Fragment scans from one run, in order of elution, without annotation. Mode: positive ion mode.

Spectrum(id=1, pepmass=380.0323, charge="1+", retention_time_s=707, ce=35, x=[311.928], relInt=[1000])

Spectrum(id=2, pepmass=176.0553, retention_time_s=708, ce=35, x=[130.067, 158.076], relInt=[374, 1000])

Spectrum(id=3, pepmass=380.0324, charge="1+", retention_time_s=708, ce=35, x=[311.960], relInt=[1000])

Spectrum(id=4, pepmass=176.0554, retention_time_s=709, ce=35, x=[130.102, 158.023], relInt=[494, 1000])

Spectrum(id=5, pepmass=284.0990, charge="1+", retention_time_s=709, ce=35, x=[105.056, 152.105], relInt=[13, 1000])

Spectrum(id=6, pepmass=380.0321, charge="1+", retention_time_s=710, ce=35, x=[311.926], relInt=[1000])

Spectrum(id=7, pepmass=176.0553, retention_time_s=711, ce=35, x=[130.089, 157.988], relInt=[696, 1000])

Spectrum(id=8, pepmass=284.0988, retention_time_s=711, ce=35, x=[152.047], relInt=[1000])

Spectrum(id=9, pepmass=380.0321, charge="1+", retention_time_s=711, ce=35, x=[249.159, 311.887], relInt=[13, 1000])

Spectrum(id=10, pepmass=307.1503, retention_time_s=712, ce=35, x=[127.007, 130.148, 132.103, 175.010, 176.112, 180.104, 202.047, 208.107, 209.206, 217.223, 223.105, 236.068, 242.808, 244.132, 245.106, 246.964, 261.126, 265.950, 270.964, 274.973, 278.841, 280.113, 289.153, 290.035, 295.128, 297.858, 298.794, 300.881], relInt=[18, 107, 552, 76, 1000, 27, 245, 74, 59, 28, 36, 18, 31, 638, 130, 17, 93, 242, 26, 15, 16, 680, 217, 32, 33, 48, 90, 26])

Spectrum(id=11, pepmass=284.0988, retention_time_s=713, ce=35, x=[152.080], relInt=[1000])

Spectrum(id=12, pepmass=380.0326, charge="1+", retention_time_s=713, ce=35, x=[249.065, 311.945], relInt=[10, 1000])

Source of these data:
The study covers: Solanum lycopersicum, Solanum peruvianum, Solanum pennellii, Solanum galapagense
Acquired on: LTQ-FT (Thermo Fisher Scientific)
Sample: tissue: fruit; cultivar: LA0716; organism: Solanum pennellii
Project: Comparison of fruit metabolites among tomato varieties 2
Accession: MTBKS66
